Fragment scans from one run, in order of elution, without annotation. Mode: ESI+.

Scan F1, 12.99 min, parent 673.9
90.4[23%]
135.0[23%]
159.0[42%]
173.2[22%]
175.1[31%]
227.0[84%]
266.0[100%]
269.0[23%]
290.0[23%]
305.8[27%]
362.9[23%]
388.9[34%]
535.3[30%]
670.5[23%]

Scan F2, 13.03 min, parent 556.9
148.0[20%]
198.0[21%]
216.9[20%]
227.0[100%]
287.1[23%]
308.9[33%]
313.2[24%]
370.9[22%]
445.2[21%]
489.9[23%]
553.4[25%]
554.4[22%]
555.3[21%]
556.6[23%]

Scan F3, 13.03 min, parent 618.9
198.0[44%]
212.0[37%]
226.9[100%]
230.9[50%]
234.2[48%]
266.1[38%]
330.2[43%]
330.9[44%]
347.3[40%]
413.3[38%]
502.8[45%]
507.2[52%]
517.8[38%]
615.5[63%]

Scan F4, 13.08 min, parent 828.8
226.9[100%]
266.9[21%]
294.9[25%]
341.2[29%]
352.9[32%]
354.9[22%]
420.9[79%]
422.9[30%]
422.9[32%]
427.2[22%]
430.9[33%]
556.9[34%]
709.3[31%]
727.6[30%]

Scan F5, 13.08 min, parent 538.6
111.9[43%]
128.1[49%]
130.0[100%]
137.1[44%]
158.9[42%]
169.3[45%]
240.3[44%]
254.3[71%]
255.3[42%]
266.0[59%]
282.3[55%]
283.3[48%]
492.5[56%]
538.4[45%]

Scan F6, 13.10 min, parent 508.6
174.9[8%]
198.0[8%]
239.0[8%]
240.9[9%]
276.1[8%]
298.9[8%]
342.3[8%]
357.7[8%]
358.8[9%]
399.9[8%]
476.3[12%]
490.3[8%]
505.3[8%]
508.6[100%]

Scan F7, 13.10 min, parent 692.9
159.0[22%]
184.7[29%]
216.9[74%]
227.0[100%]
228.0[23%]
294.9[47%]
357.2[21%]
362.9[20%]
382.5[27%]
416.9[20%]
466.9[23%]
490.9[21%]
502.9[27%]
692.6[24%]

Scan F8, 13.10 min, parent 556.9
46.7[29%]
141.0[31%]
148.9[38%]
159.0[71%]
216.9[100%]
217.0[29%]
218.9[49%]
227.0[53%]
228.0[64%]
231.9[26%]
236.9[29%]
238.0[28%]
298.9[35%]
362.9[31%]

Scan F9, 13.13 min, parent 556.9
45.1[31%]
148.9[28%]
150.9[44%]
159.0[100%]
203.2[28%]
216.9[85%]
218.9[32%]
226.2[31%]
227.0[93%]
230.9[30%]
240.9[28%]
312.9[34%]
330.9[56%]
521.8[31%]

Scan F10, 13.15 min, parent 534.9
105.2[18%]
141.0[18%]
159.0[56%]
227.0[100%]
266.0[44%]
270.2[19%]
298.9[19%]
362.9[50%]
366.9[23%]
430.9[45%]
434.9[36%]
502.9[23%]
534.6[19%]
534.8[19%]

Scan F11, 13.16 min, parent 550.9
48.9[51%]
159.0[97%]
166.1[47%]
200.6[67%]
227.0[100%]
276.9[69%]
294.9[54%]
298.9[60%]
333.9[46%]
355.2[49%]
366.9[53%]
423.9[63%]
434.9[66%]
550.6[48%]

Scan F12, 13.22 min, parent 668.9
159.0[71%]
222.0[28%]
227.0[87%]
228.0[30%]
228.0[29%]
362.9[100%]
430.9[39%]
461.1[28%]
464.2[27%]
485.8[31%]
498.9[43%]
566.9[49%]
566.9[28%]
666.5[37%]

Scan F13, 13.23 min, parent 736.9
159.0[55%]
227.0[100%]
288.9[41%]
304.9[30%]
311.2[32%]
354.9[35%]
362.9[59%]
430.9[41%]
492.9[30%]
620.8[34%]
625.8[34%]
627.9[40%]
634.8[31%]
702.8[44%]

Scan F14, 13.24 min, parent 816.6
159.0[39%]
227.0[48%]
354.9[25%]
548.8[33%]
548.8[37%]
548.9[32%]
559.8[24%]
612.6[23%]
616.8[28%]
682.8[27%]
717.2[24%]
757.5[38%]
758.5[40%]
816.6[100%]

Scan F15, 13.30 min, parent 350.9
158.9[47%]
170.9[53%]
186.9[51%]
206.9[38%]
214.9[100%]
218.9[56%]
232.9[41%]
241.2[41%]
273.9[45%]
274.4[39%]
275.9[39%]
282.9[48%]
285.4[41%]
296.4[40%]

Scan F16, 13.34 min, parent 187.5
121.0[62%]
125.9[100%]
126.0[71%]
136.0[61%]
139.0[67%]
142.0[75%]
144.5[68%]
145.5[65%]
145.8[70%]
146.0[77%]
154.0[66%]
160.9[67%]
167.0[71%]
171.0[91%]

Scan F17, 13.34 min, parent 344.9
158.9[100%]
170.9[53%]
186.9[68%]
215.4[46%]
218.9[61%]
236.9[45%]
240.9[54%]
270.9[48%]
299.8[47%]
300.9[48%]
301.4[47%]
306.4[48%]
317.9[51%]
332.9[51%]

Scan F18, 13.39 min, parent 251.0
116.9[49%]
140.9[92%]
164.9[100%]
169.9[44%]
173.9[43%]
174.9[46%]
181.0[43%]
185.0[44%]
186.4[43%]
191.9[45%]
198.9[81%]
232.9[67%]
233.9[43%]
250.9[51%]

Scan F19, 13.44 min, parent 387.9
280.4[26%]
282.9[100%]
283.9[30%]
284.9[33%]
290.8[32%]
300.9[58%]
305.4[27%]
310.9[81%]
316.4[29%]
318.9[39%]
328.9[37%]
346.9[38%]
357.9[27%]
364.9[30%]

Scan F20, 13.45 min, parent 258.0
140.9[55%]
180.9[35%]
186.0[17%]
190.9[20%]
196.9[24%]
198.9[100%]
199.9[34%]
200.9[40%]
212.9[30%]
216.9[93%]
218.9[22%]
221.9[19%]
223.9[17%]
235.0[60%]

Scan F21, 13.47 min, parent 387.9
282.9[100%]
288.9[27%]
300.9[47%]
305.9[23%]
310.9[84%]
318.9[67%]
328.9[24%]
329.9[29%]
336.9[27%]
346.9[33%]
350.2[23%]
355.5[25%]
364.9[26%]
382.9[28%]

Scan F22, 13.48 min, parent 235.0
105.0[35%]
139.0[40%]
144.4[31%]
146.9[48%]
148.9[30%]
150.9[36%]
180.9[31%]
191.9[44%]
198.9[100%]
199.9[51%]
200.9[32%]
208.9[36%]
216.9[58%]
235.0[55%]

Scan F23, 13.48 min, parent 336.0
224.9[21%]
243.9[32%]
250.9[27%]
258.9[43%]
259.9[20%]
264.9[21%]
272.9[28%]
276.9[100%]
277.9[54%]
278.9[20%]
286.9[29%]
288.9[31%]
294.9[56%]
299.9[21%]

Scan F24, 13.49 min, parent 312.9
141.0[35%]
156.9[42%]
176.9[33%]
207.4[35%]
207.9[34%]
214.9[44%]
228.9[38%]
232.9[47%]
243.9[36%]
258.9[100%]
276.9[96%]
280.9[38%]
288.5[33%]
294.9[72%]

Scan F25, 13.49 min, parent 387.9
164.6[21%]
214.9[27%]
242.9[22%]
254.9[21%]
281.9[36%]
282.9[21%]
310.9[100%]
318.4[21%]
323.9[22%]
328.9[55%]
336.9[23%]
337.6[24%]
346.9[74%]
364.9[45%]

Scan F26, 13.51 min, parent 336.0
232.9[19%]
265.9[24%]
268.9[29%]
270.9[19%]
276.9[100%]
284.9[20%]
288.9[22%]
290.9[19%]
292.9[19%]
294.9[83%]
296.9[36%]
299.9[20%]
317.9[25%]
319.9[27%]

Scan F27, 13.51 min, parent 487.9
314.9[28%]
332.9[37%]
333.9[25%]
350.9[61%]
362.8[21%]
389.8[24%]
392.8[50%]
393.8[45%]
410.8[63%]
412.8[35%]
428.8[100%]
429.9[27%]
430.8[24%]
432.8[26%]

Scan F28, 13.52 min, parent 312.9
140.9[26%]
156.9[34%]
215.9[27%]
224.9[29%]
239.9[29%]
258.9[100%]
259.9[33%]
273.9[35%]
276.9[75%]
277.9[30%]
278.9[25%]
284.9[26%]
288.9[35%]
294.9[36%]

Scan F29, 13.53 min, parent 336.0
74.6[28%]
258.9[100%]
260.9[29%]
270.4[32%]
270.9[29%]
276.9[80%]
278.9[29%]
288.9[30%]
290.9[41%]
294.9[31%]
295.2[32%]
295.9[37%]
296.9[33%]
304.5[33%]

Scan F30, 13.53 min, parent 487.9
332.9[43%]
333.9[22%]
350.9[43%]
368.9[36%]
369.9[26%]
374.8[23%]
392.8[77%]
394.8[51%]
396.8[29%]
410.8[66%]
411.8[31%]
412.8[25%]
428.9[100%]
468.9[27%]

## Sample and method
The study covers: Acropora yongei, Pocillopora damicornis, Bryopsis, Halimeda
Acquired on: maXis
Sample: method: maXis instrument
Project: coral-algae laboratory interaction experiments
